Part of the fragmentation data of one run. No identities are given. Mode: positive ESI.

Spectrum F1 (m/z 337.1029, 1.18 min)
• 254.955 1.000
• 149.052 0.954
• 203.996 0.754
• 80.949 0.738
• 149.135 0.677
• 275.886 0.615
• 217.108 0.569
• 307.145 0.569
• 278.909 0.538
• 209.199 0.492

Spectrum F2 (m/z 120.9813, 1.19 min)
• 84.961 1.000
• 102.971 0.690
• 88.024 0.183

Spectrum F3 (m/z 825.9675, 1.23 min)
• 825.962 1.000
• 357.914 0.568
• 470.909 0.410
• 608.655 0.410
• 613.072 0.403
• 256.924 0.388
• 703.691 0.367
• 778.929 0.353
• 262.891 0.345
• 219.131 0.338

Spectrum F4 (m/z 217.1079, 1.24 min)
• 134.947 1.000
• 111.083 0.968
• 175.115 0.920
• 181.086 0.825
• 155.065 0.634
• 125.106 0.397

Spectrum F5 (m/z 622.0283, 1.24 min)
• 622.029 1.000
• 415.983 0.766
• 351.966 0.596
• 377.247 0.542
• 313.899 0.532
• 505.088 0.457
• 557.994 0.351
• 420.801 0.308
• 487.129 0.277
• 382.937 0.255

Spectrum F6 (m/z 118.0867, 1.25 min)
• 118.086 1.000
• 118.066 0.221
• 117.398 0.146

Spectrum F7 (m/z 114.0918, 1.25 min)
• 114.091 1.000
• 114.109 0.275

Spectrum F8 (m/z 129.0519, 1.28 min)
• 129.052 1.000
• 111.077 0.369
• 97.512 0.083

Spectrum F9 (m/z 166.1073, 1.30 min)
• 149.045 1.000
• 130.963 0.918
• 151.100 0.656

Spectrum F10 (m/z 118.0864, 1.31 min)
• 118.086 1.000
• 100.996 0.249

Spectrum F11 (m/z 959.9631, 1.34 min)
• 959.959 1.000
• 82.945 0.462
• 957.983 0.456
• 503.940 0.275
• 901.296 0.240
• 536.933 0.234
• 872.043 0.228
• 589.152 0.216
• 947.249 0.205
• 566.952 0.187

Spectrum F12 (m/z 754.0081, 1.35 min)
• 711.955 1.000
• 247.003 0.283
• 337.904 0.269
• 135.005 0.264
• 175.984 0.260
• 345.976 0.250
• 570.982 0.250
• 693.404 0.231
• 487.937 0.217
• 632.784 0.208

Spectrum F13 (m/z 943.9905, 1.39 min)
• 943.991 1.000
• 318.097 0.109
• 905.729 0.091
• 749.789 0.086
• 593.899 0.081
• 272.042 0.079
• 489.074 0.064
• 659.610 0.060
• 838.014 0.050
• 939.499 0.050

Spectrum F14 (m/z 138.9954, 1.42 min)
• 84.960 1.000
• 85.962 0.508
• 116.968 0.411
• 111.079 0.371
• 120.984 0.355
• 79.020 0.347
• 102.973 0.347

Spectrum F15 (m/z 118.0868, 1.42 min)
• 118.088 1.000
• 99.549 0.407
• 97.487 0.320

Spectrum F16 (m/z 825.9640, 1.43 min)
• 825.963 1.000
• 693.937 0.292
• 198.996 0.277
• 601.959 0.261
• 823.045 0.250
• 447.914 0.239
• 335.896 0.234
• 583.913 0.229
• 589.953 0.218
• 567.950 0.202

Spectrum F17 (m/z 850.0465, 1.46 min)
• 808.000 1.000
• 850.038 0.820
• 276.933 0.303
• 227.925 0.294
• 357.947 0.285
• 357.083 0.254
• 736.798 0.250
• 249.892 0.237
• 747.320 0.232
• 451.971 0.228

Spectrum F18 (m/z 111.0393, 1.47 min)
• 88.022 1.000
• 109.042 0.549
• 99.016 0.450
• 101.106 0.189

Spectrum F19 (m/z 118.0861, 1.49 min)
• 118.086 1.000

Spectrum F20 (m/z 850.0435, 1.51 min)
• 807.997 1.000
• 619.853 0.217
• 711.480 0.217
• 203.066 0.204
• 227.936 0.194
• 808.990 0.194
• 701.930 0.188
• 357.962 0.181
• 297.961 0.178
• 810.005 0.162

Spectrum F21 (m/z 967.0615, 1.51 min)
• 922.015 1.000
• 565.958 0.374
• 302.207 0.356
• 292.914 0.344
• 901.731 0.331
• 331.040 0.301
• 858.971 0.288
• 677.964 0.270
• 923.156 0.264
• 923.018 0.258

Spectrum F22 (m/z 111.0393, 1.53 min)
• 88.024 1.000
• 79.020 0.921
• 74.977 0.803
• 97.032 0.763
• 105.011 0.737
• 99.892 0.355
• 90.035 0.303

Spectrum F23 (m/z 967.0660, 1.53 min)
• 922.013 1.000
• 923.005 0.366
• 594.044 0.268
• 924.023 0.268
• 677.960 0.263
• 862.400 0.263
• 737.856 0.234
• 881.206 0.229
• 565.962 0.224
• 744.052 0.215

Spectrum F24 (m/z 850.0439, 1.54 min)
• 807.999 1.000
• 850.035 0.545
• 675.977 0.426
• 809.994 0.271
• 344.953 0.262
• 563.963 0.258
• 319.936 0.221
• 471.975 0.221
• 317.923 0.217
• 675.941 0.217

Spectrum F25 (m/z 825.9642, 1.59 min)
• 825.963 1.000
• 581.909 0.201
• 358.930 0.195
• 242.893 0.172
• 270.939 0.169
• 701.241 0.166
• 738.154 0.166
• 469.911 0.149
• 357.910 0.146
• 266.884 0.140

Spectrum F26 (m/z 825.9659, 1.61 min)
• 825.964 1.000
• 470.913 0.435
• 694.922 0.404
• 245.886 0.366
• 469.907 0.342
• 637.096 0.342
• 259.956 0.317
• 251.999 0.292
• 358.881 0.292
• 822.042 0.286

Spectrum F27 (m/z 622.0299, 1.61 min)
• 622.024 1.000
• 495.297 0.452
• 287.948 0.379
• 406.986 0.379
• 619.423 0.347
• 523.871 0.339
• 596.868 0.314
• 540.015 0.306
• 363.066 0.290
• 522.866 0.282

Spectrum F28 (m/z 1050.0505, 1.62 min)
• 129.054 1.000
• 114.103 0.477
• 922.052 0.415
• 125.035 0.333
• 132.114 0.323
• 130.064 0.272
• 930.534 0.246
• 707.012 0.226
• 776.606 0.226
• 740.597 0.220

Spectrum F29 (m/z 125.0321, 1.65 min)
• 107.068 1.000

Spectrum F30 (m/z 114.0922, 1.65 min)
• 114.092 1.000
• 76.673 0.258

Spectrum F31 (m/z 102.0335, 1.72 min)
• 99.533 1.000
• 100.033 0.469
• 90.522 0.441
• 79.016 0.386
• 82.536 0.365
• 88.200 0.138

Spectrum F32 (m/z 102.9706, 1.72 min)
• 88.022 1.000
• 79.023 0.476
• 81.013 0.421

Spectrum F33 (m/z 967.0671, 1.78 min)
• 922.018 1.000
• 922.009 0.850
• 319.936 0.586
• 925.067 0.451
• 870.711 0.368
• 581.097 0.361
• 677.969 0.353
• 794.721 0.323
• 361.949 0.308
• 872.976 0.293

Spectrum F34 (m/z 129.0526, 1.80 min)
• 98.512 1.000
• 129.054 0.829

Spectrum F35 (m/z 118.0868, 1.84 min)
• 118.087 1.000
• 116.968 0.527

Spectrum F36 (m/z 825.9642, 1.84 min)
• 825.965 1.000
• 437.018 0.414
• 822.021 0.346
• 227.922 0.315
• 658.131 0.309
• 392.850 0.302
• 379.901 0.296
• 448.895 0.284
• 449.932 0.284
• 319.922 0.278

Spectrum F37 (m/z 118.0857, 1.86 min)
• 118.088 1.000
• 107.519 0.192
• 109.262 0.122
• 107.505 0.105
• 101.170 0.042

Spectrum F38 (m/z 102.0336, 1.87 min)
• 97.028 1.000
• 88.022 0.670

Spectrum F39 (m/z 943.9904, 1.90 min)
• 943.990 1.000
• 700.730 0.124
• 849.622 0.122
• 633.864 0.090
• 458.814 0.086
• 634.731 0.086
• 665.106 0.083
• 782.156 0.083
• 544.000 0.077
• 691.949 0.077

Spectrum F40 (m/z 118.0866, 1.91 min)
• 118.086 1.000
• 91.057 0.350

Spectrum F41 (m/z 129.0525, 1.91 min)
• 102.090 1.000
• 77.998 0.850
• 129.053 0.850

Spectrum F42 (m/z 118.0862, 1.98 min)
• 118.087 1.000
• 99.040 0.332

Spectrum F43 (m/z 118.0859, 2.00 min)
• 118.086 1.000
• 99.060 0.205

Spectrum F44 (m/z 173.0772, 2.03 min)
• 173.078 1.000
• 141.044 0.336
• 157.082 0.281
• 168.793 0.235
• 98.992 0.226
• 150.946 0.111
• 151.959 0.028

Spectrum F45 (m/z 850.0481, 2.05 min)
• 807.999 1.000
• 632.164 0.281
• 473.964 0.276
• 675.972 0.276
• 411.938 0.271
• 656.969 0.262
• 431.941 0.258
• 165.826 0.235
• 696.002 0.235
• 719.621 0.231

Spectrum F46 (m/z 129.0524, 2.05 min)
• 129.053 1.000
• 97.514 0.870
• 98.510 0.550

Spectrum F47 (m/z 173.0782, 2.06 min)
• 173.078 1.000
• 114.068 0.518
• 114.087 0.509
• 155.105 0.418
• 167.952 0.409
• 99.980 0.382
• 161.048 0.055

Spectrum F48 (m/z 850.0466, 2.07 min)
• 807.993 1.000
• 727.053 0.246
• 299.924 0.233
• 503.944 0.194
• 850.044 0.194
• 583.968 0.188
• 636.073 0.181
• 564.970 0.175
• 808.974 0.168
• 291.942 0.162

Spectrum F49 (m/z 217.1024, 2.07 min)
• 217.102 1.000
• 183.100 0.604
• 144.083 0.368
• 198.085 0.368
• 140.080 0.351
• 200.961 0.287
• 106.069 0.276
• 155.107 0.259
• 199.097 0.259
• 171.053 0.178

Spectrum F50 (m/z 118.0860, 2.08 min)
• 118.086 1.000
• 117.857 0.316
• 116.969 0.280
• 117.051 0.270

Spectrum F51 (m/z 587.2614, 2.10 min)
• 587.255 1.000
• 286.112 0.513
• 261.909 0.341
• 451.168 0.323
• 313.113 0.314
• 329.151 0.314
• 268.098 0.296
• 450.188 0.296
• 313.168 0.288
• 297.153 0.283

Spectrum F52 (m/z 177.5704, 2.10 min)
• 166.061 1.000
• 106.994 0.925
• 161.096 0.911
• 142.087 0.716
• 161.073 0.463

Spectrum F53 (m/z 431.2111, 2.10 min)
• 275.157 1.000
• 111.082 0.707
• 130.048 0.395
• 183.041 0.376
• 147.076 0.357
• 257.147 0.350
• 166.015 0.331
• 329.131 0.331
• 239.066 0.318
• 131.048 0.312

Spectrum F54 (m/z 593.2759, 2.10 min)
• 319.121 1.000
• 191.043 0.507
• 320.125 0.434
• 398.985 0.265
• 233.057 0.257
• 257.124 0.228
• 428.124 0.224
• 209.055 0.217
• 297.149 0.195
• 575.318 0.195

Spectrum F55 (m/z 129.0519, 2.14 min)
• 98.513 1.000
• 89.509 0.557
• 129.053 0.356
• 97.811 0.191

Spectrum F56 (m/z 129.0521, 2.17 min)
• 129.051 1.000
• 83.086 0.602
• 117.008 0.419

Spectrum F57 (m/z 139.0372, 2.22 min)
• 102.971 1.000
• 111.023 0.543
• 93.032 0.449
• 120.992 0.449
• 84.964 0.425
• 97.994 0.394
• 120.071 0.386
• 121.029 0.370
• 114.976 0.346
• 134.975 0.339

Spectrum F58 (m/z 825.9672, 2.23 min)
• 825.959 1.000
• 439.089 0.376
• 713.964 0.370
• 823.005 0.370
• 337.904 0.358
• 637.187 0.352
• 693.950 0.345
• 724.964 0.339
• 392.909 0.333
• 507.010 0.321

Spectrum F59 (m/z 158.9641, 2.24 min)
• 141.959 1.000
• 141.978 0.952
• 143.070 0.694

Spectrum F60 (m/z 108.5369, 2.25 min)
• 96.011 1.000
• 98.014 0.975
• 105.013 0.901
• 87.004 0.876
• 101.010 0.321
• 98.927 0.235
• 98.992 0.185

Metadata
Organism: Homo sapiens
Mass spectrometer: maXis
Method: C18 positive ESI, maXis Q-TOF
Material: skin swab, Armpit
Time: week 0.5
Clinical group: healthy
Treatment: personal products before study
Project: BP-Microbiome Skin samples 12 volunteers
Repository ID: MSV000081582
